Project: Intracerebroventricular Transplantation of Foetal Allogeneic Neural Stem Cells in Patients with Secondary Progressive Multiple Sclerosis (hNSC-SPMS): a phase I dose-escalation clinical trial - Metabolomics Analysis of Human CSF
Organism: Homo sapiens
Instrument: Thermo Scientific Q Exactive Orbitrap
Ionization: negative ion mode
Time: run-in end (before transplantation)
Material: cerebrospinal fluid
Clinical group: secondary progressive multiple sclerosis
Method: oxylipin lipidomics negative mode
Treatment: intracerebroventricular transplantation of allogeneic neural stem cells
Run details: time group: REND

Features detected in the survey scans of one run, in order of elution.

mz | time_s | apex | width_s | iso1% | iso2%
493.0698 | 326 | 1.1e5 | 4 | 38 | 25
505.0511 | 326 | 5.1e4 | 4 | 50 | 33
595.1018 | 327 | 2.4e5 | 4 | 48 | 34
659.4018 | 327 | 3.7e4 | 4 | 30 | -
369.3010 | 327 | 2.5e4 | 3 | - | -
457.3174 | 327 | 3.8e4 | 3 | - | -
573.0900 | 327 | 3.3e4 | 5 | 43 | 76
537.1141 | 327 | 2.4e4 | 5 | - | -
153.0660 | 328 | 2.1e4 | 15 | - | -
227.2013 | 328 | 1.1e5 | 3 | 17 | -
295.1893 | 328 | 4.4e4 | 3 | - | -
558.0602 | 328 | 3.6e4 | 3 | - | -
224.0322 | 328 | 1.1e5 | 8 | - | -
641.1076 | 328 | 4.7e4 | 3 | 42 | 31
238.6722 | 328 | 4.1e4 | 2 | - | -
433.0302 | 328 | 4.1e4 | 7 | - | -
654.4591 | 328 | 3.0e4 | 5 | - | -
216.1238 | 328 | 2.8e4 | 15 | - | -
164.8180 | 328 | 2.2e4 | 6 | - | -
490.9966 | 329 | 2.2e5 | 3 | 47 | 24
739.0881 | 329 | 1.9e5 | 2 | 56 | 40
717.1056 | 329 | 1.5e5 | 2 | 46 | 45
613.0761 | 329 | 1.1e5 | 5 | - | -
649.0355 | 329 | 8.9e4 | 3 | 65 | 30
734.0960 | 329 | 8.2e4 | 3 | 64 | 48
761.1324 | 329 | 5.5e4 | 3 | 69 | 41
755.1329 | 329 | 4.6e4 | 2 | 57 | -
233.0280 | 329 | 4.6e4 | 3 | - | -
307.0473 | 329 | 4.2e4 | 3 | - | -
159.0086 | 329 | 4.1e4 | 3 | - | -
785.0925 | 329 | 2.4e4 | 2 | 73 | -
721.1291 | 329 | 1.8e5 | 3 | 67 | 86
568.3624 | 330 | 9.4e4 | 3 | 26 | -
748.1477 | 330 | 2.6e4 | 3 | 66 | 50
597.0800 | 330 | 4.9e4 | 3 | 53 | 28
685.4174 | 330 | 2.9e4 | 3 | - | -
433.3322 | 330 | 2.5e4 | 3 | - | -
269.0341 | 330 | 2.3e4 | 3 | - | -
327.2332 | 331 | 3.0e5 | 2 | 22 | -
691.4281 | 331 | 6.5e4 | 3 | 40 | -
351.2518 | 331 | 5.9e4 | 3 | - | -
343.0529 | 331 | 4.2e4 | 5 | - | -
150.9878 | 331 | 3.7e4 | 2 | - | -
557.4788 | 331 | 3.6e4 | 2 | - | -
395.2203 | 331 | 3.5e4 | 2 | - | -
358.0138 | 331 | 3.3e4 | 4 | - | -
579.0705 | 331 | 2.8e4 | 4 | - | -
379.1563 | 331 | 2.7e4 | 15 | - | -
375.0603 | 331 | 2.6e4 | 6 | - | -
168.1021 | 331 | 2.6e4 | 15 | - | -
439.1529 | 331 | 2.3e4 | 11 | - | -
324.2236 | 331 | 2.3e4 | 3 | - | -
512.1176 | 331 | 2.1e4 | 3 | - | -
749.0770 | 331 | 2.0e4 | 4 | 56 | -
283.2644 | 331 | 2.4e5 | 3 | - | -
659.0274 | 331 | 1.2e5 | 3 | 58 | 51
731.0671 | 331 | 1.0e5 | 3 | 60 | 47
585.5105 | 331 | 7.3e4 | 3 | 40 | -
429.1953 | 331 | 2.8e4 | 3 | - | -
299.2592 | 331 | 5.6e4 | 3 | - | -
643.0864 | 331 | 5.2e4 | 2 | 66 | 43
613.5419 | 331 | 4.0e4 | 3 | 51 | -
166.0864 | 331 | 3.4e4 | 17 | - | -
667.5339 | 331 | 2.4e4 | 2 | - | -
407.2652 | 331 | 2.3e4 | 2 | - | -
165.0659 | 331 | 2.0e4 | 14 | - | -
352.2860 | 332 | 2.4e4 | 2 | - | -
297.2437 | 332 | 1.0e5 | 5 | 24 | -
655.0684 | 332 | 4.9e4 | 3 | 64 | 40
162.8925 | 332 | 4.1e4 | 16 | - | -
583.0284 | 332 | 2.2e4 | 2 | - | -
613.0762 | 332 | 2.7e5 | 2 | 46 | 36
649.0545 | 332 | 6.6e4 | 2 | 61 | 75
431.0328 | 333 | 2.0e5 | 7 | - | -
497.0932 | 333 | 1.9e5 | 5 | 36 | 48
282.9950 | 333 | 1.2e5 | 3 | - | -
103.0387 | 333 | 7.7e4 | 11 | - | -
659.0829 | 333 | 4.0e4 | 2 | 49 | -
717.4441 | 333 | 3.6e4 | 4 | 44 | -
283.9944 | 333 | 2.3e4 | 4 | - | -
134.8935 | 333 | 2.2e4 | 4 | - | -
143.0452 | 333 | 4.3e4 | 17 | - | -
574.1103 | 333 | 2.0e4 | 3 | - | -
721.1296 | 334 | 1.0e5 | 3 | - | -
565.0165 | 334 | 2.1e4 | 5 | - | -
557.0598 | 334 | 2.0e5 | 3 | 39 | 59
739.0877 | 334 | 1.7e5 | 2 | 64 | 49
723.1283 | 334 | 1.1e5 | 3 | 57 | -
387.0975 | 334 | 9.2e4 | 3 | 28 | -
785.0929 | 334 | 8.7e4 | 2 | 73 | 64
722.1303 | 334 | 8.7e4 | 2 | - | -
649.0353 | 334 | 5.6e4 | 2 | - | -
755.1334 | 334 | 5.2e4 | 2 | 53 | 43
759.1144 | 334 | 4.9e4 | 3 | 64 | -
775.1477 | 334 | 4.6e4 | 2 | 58 | 49
641.1075 | 334 | 3.5e4 | 3 | - | -
642.1088 | 334 | 3.0e4 | 2 | 54 | -
627.0564 | 334 | 3.0e4 | 3 | - | -
163.0606 | 334 | 2.9e4 | 3 | - | -
589.0708 | 334 | 2.7e4 | 1 | - | -
